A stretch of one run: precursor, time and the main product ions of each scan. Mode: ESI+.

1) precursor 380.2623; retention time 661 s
121.023 51
139.022 158
167.009 701
182.999 50
209.104 59
210.050 739
279.220 731
280.180 999
297.190 49

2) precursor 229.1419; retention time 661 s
88.036 43
129.095 266
141.146 44
147.152 480
183.164 63
187.121 103
193.102 104
197.129 118
201.184 66
211.133 999
212.224 91
214.203 60

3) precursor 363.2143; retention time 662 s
121.098 102
241.196 84
249.219 70
251.177 90
267.233 244
269.210 150
279.211 62
281.261 144
291.245 168
297.252 196
309.266 576
315.272 71
327.274 999
345.291 526

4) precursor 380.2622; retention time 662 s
121.013 67
139.014 151
167.033 689
181.044 70
182.999 46
209.108 129
210.083 999
279.216 710
280.198 958
297.206 43

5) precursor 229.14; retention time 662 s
111.078 64
129.073 335
141.116 67
144.059 50
147.006 430
183.172 47
187.092 111
193.127 124
194.124 79
197.053 126
201.104 101
211.089 999
212.177 112
214.116 62

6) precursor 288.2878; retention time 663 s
106.113 999
270.327 137

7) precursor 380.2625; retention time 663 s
139.054 97
153.068 45
167.077 324
181.067 80
209.103 167
210.125 999
279.245 330
280.245 461

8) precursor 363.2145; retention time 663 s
121.095 97
241.208 73
249.253 78
251.224 76
267.265 274
269.266 143
279.262 89
281.234 170
291.279 172
297.280 218
309.286 620
315.273 82
327.312 999
345.260 569

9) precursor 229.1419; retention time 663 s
111.152 51
129.056 309
147.038 417
183.078 53
187.087 98
193.173 97
194.186 72
197.071 85
199.146 48
201.097 56
211.158 999
212.172 115

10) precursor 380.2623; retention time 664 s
139.034 74
153.038 52
167.050 223
181.044 87
209.101 202
210.079 999
279.227 177
280.212 256

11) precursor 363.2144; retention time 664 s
121.101 93
241.208 83
249.223 83
267.242 281
269.251 149
279.244 83
281.255 169
291.280 171
297.271 223
300.368 226
309.287 592
315.275 73
327.309 999
345.261 567

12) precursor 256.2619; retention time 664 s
85.108 54
88.086 999
102.110 310
238.241 66

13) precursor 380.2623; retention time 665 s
138.993 68
153.033 51
166.997 157
181.008 108
209.053 225
210.026 999
279.187 117
280.175 171

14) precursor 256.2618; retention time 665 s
88.084 999
102.125 306
238.201 41

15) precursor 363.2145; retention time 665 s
121.133 95
241.251 79
249.226 87
251.253 74
267.272 263
269.282 149
279.275 71
281.314 140
291.286 155
297.276 199
309.315 555
315.282 63
327.317 999
345.319 567

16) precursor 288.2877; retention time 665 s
88.085 262
106.138 999

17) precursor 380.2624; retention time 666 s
138.985 61
153.016 54
167.028 146
181.023 96
209.056 239
210.067 999
279.193 109
280.220 165

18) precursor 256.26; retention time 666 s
88.095 999
102.090 261
212.252 47
238.192 46

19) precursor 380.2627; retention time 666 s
138.988 59
153.054 52
167.040 129
181.047 100
209.062 217
210.077 999
279.232 83
280.203 131

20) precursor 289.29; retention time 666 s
88.143 272
106.115 999
107.103 128
270.379 212
271.376 148

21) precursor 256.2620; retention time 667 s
85.099 54
88.072 999
102.099 268
212.164 56

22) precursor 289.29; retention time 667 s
88.085 265
89.099 45
106.090 999
107.078 138
271.336 193

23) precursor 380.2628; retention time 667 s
138.973 59
153.006 49
167.005 104
181.008 108
209.064 225
210.054 999
279.191 70
280.173 97

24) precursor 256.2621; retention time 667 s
85.099 903
89.072 316
103.085 157
158.198 116
175.084 152
200.159 157
210.175 93
212.264 999
213.163 227
227.260 150
229.272 154
238.227 669
239.259 162
241.303 195

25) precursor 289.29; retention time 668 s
88.136 254
102.143 90
106.143 720
107.141 55
244.361 71
270.381 999
271.364 188

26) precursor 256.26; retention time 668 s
85.095 67
88.077 999
102.119 204
212.204 51

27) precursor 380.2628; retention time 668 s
138.995 51
153.034 52
167.055 88
181.050 100
209.112 214
210.071 999
279.205 42
280.242 69

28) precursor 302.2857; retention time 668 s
103.089 61
104.095 181
131.119 111
132.087 569
150.186 56
158.145 75
173.147 135
176.151 54
183.154 205
201.154 999
202.126 412
228.241 96
246.246 176
285.259 212

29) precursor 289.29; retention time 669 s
88.112 999
89.108 55
107.126 120
244.296 432

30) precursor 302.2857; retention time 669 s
103.107 42
104.084 143
131.128 71
132.106 442
155.149 49
158.152 46
173.157 126
183.159 224
201.153 999
202.135 375
220.172 42
228.244 96
246.274 172
285.259 275

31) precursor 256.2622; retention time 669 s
175.184 340
186.237 117
194.066 255
197.244 132
200.229 273
210.201 150
213.204 343
225.181 187
226.165 144
228.262 200
229.155 999
238.207 998
239.294 412
241.259 456

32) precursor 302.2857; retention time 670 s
104.119 133
131.159 46
132.157 401
141.178 40
173.172 131
183.212 207
201.201 999
202.181 352
220.265 40
228.269 92
246.277 178
285.294 286

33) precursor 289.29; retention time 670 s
103.140 305
107.128 999
118.085 91
119.153 46
173.157 66
183.139 48
201.161 95
202.222 195
246.263 46
256.905 70
261.266 41
271.957 245

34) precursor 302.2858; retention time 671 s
104.117 114
131.142 54
132.124 378
155.163 50
173.154 132
183.165 221
201.178 999
202.171 399
228.250 85
285.297 228

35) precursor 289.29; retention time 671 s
89.121 513
107.130 999
119.102 79
202.214 220
257.003 118
261.183 62

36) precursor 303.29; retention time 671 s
150.170 114
155.190 169
158.189 162
159.154 113
173.195 393
176.183 108
183.201 655
184.193 119
202.157 999
203.110 76
219.154 83
220.203 115
228.237 252
246.255 433

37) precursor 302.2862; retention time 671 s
103.086 65
104.119 170
131.157 98
132.136 530
150.135 47
155.143 51
158.190 60
173.143 133
176.193 48
183.154 222
201.172 999
202.167 434
228.258 86
285.267 125

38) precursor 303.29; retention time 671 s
132.142 847
133.135 60
150.149 59
158.170 121
173.184 130
176.190 78
183.164 232
184.188 57
201.184 999
202.155 569
203.144 64
220.176 55
228.260 100
246.306 181

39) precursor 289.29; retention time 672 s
90.112 145
107.142 999
118.148 353
188.239 348
189.234 214
202.216 569
243.191 59
257.196 83

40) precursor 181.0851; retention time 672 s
95.128 102
107.123 89
121.093 77
135.098 196
139.060 488
149.021 69
153.078 998
163.079 999

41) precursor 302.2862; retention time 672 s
103.110 94
104.110 252
131.120 162
132.114 734
150.111 72
158.158 103
173.139 140
183.161 219
201.160 999
202.155 456
220.190 50
246.299 174
285.278 81

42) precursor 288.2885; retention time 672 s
88.120 102
102.101 79
106.122 193
201.176 62
244.309 58
270.340 999
271.321 47

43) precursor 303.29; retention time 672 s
103.139 133
104.117 339
131.151 262
132.116 999
133.110 102
150.097 76
158.154 160
173.154 114
176.145 112
183.149 184
201.161 814
202.125 502
228.225 77
246.265 134

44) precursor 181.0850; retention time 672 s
79.077 48
93.099 93
95.131 80
107.106 78
121.151 77
135.109 201
139.095 499
149.022 56
153.069 907
163.126 999

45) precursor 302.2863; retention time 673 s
103.119 121
104.141 283
131.142 229
132.135 869
150.123 71
158.186 131
173.176 150
176.171 113
183.176 207
201.178 999
202.178 415
228.255 95
246.299 151
285.309 67

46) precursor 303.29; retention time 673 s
104.134 341
132.133 999
133.080 87
150.110 82
155.142 44
158.166 164
159.152 51
173.140 110
176.165 119
183.155 175
201.147 750
202.149 434
228.191 65
246.252 132

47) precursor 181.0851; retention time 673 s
107.111 75
121.157 90
135.099 202
137.182 43
139.072 508
149.093 51
153.058 999
163.092 955

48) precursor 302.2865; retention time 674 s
103.107 125
104.107 331
131.146 255
132.113 999
150.121 86
158.158 159
176.156 112
183.162 225
201.168 973
202.169 424
220.209 61
228.255 95
285.226 58

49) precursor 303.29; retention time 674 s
103.140 149
104.135 367
131.146 276
132.141 999
133.122 135
150.126 80
158.157 162
173.151 82
176.127 113
183.161 147
201.137 629
202.133 424
203.155 62
246.280 101

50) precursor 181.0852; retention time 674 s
79.017 61
93.095 82
95.103 94
107.065 77
121.070 100
135.072 241
137.131 42
139.048 531
145.089 43
149.023 54
153.048 999
163.047 962

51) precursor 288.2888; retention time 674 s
90.092 268
115.120 61
118.115 653
131.115 113
136.081 44
144.176 215
155.127 41
170.217 54
173.158 108
183.171 191
188.173 603
201.199 999
226.275 165

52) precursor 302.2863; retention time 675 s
104.091 325
131.129 251
132.097 999
141.188 49
150.103 79
158.137 150
173.124 131
176.130 112
183.131 212
201.144 968
202.132 420
220.226 51
228.233 81
246.234 162

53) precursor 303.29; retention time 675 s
104.126 353
131.141 256
132.138 999
133.091 118
150.083 71
158.155 156
173.132 75
176.164 120
183.160 124
201.146 612
202.158 416
203.152 64
228.256 60
246.242 98

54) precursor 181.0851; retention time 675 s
79.092 56
107.142 86
135.115 212
139.085 456
145.172 45
149.120 54
153.099 993
163.106 999

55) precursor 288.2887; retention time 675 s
88.117 107
90.057 71
102.116 94
106.095 171
118.091 177
144.122 53
183.131 50
188.126 192
201.141 263
214.175 98
244.299 66
270.317 999
271.274 52

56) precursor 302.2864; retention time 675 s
103.086 122
104.112 349
131.164 287
132.107 999
150.111 92
155.181 52
158.162 173
173.175 124
176.154 129
183.172 211
201.185 955
202.160 425
246.285 174
285.271 46

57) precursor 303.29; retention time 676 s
104.142 356
132.149 999
133.130 102
150.130 79
158.172 161
159.150 47
173.163 82
176.199 121
183.168 137
184.170 50
201.167 603
202.159 374
228.255 54
246.299 106

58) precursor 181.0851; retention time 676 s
79.085 56
95.092 61
107.089 89
109.119 55
121.070 88
135.172 228
139.060 449
149.015 52
153.060 931
163.036 999

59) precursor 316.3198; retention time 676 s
106.141 999
146.120 132
158.160 55
215.218 96
216.218 90
228.282 86

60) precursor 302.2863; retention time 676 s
103.131 138
104.101 343
131.102 260
132.099 999
150.115 93
155.120 55
158.145 176
173.123 121
176.133 127
183.150 190
201.149 886
202.152 396
228.238 89
246.257 135

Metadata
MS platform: LTQ Orbitrap Velos (Thermo Scientific)
Run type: pooled QC
Data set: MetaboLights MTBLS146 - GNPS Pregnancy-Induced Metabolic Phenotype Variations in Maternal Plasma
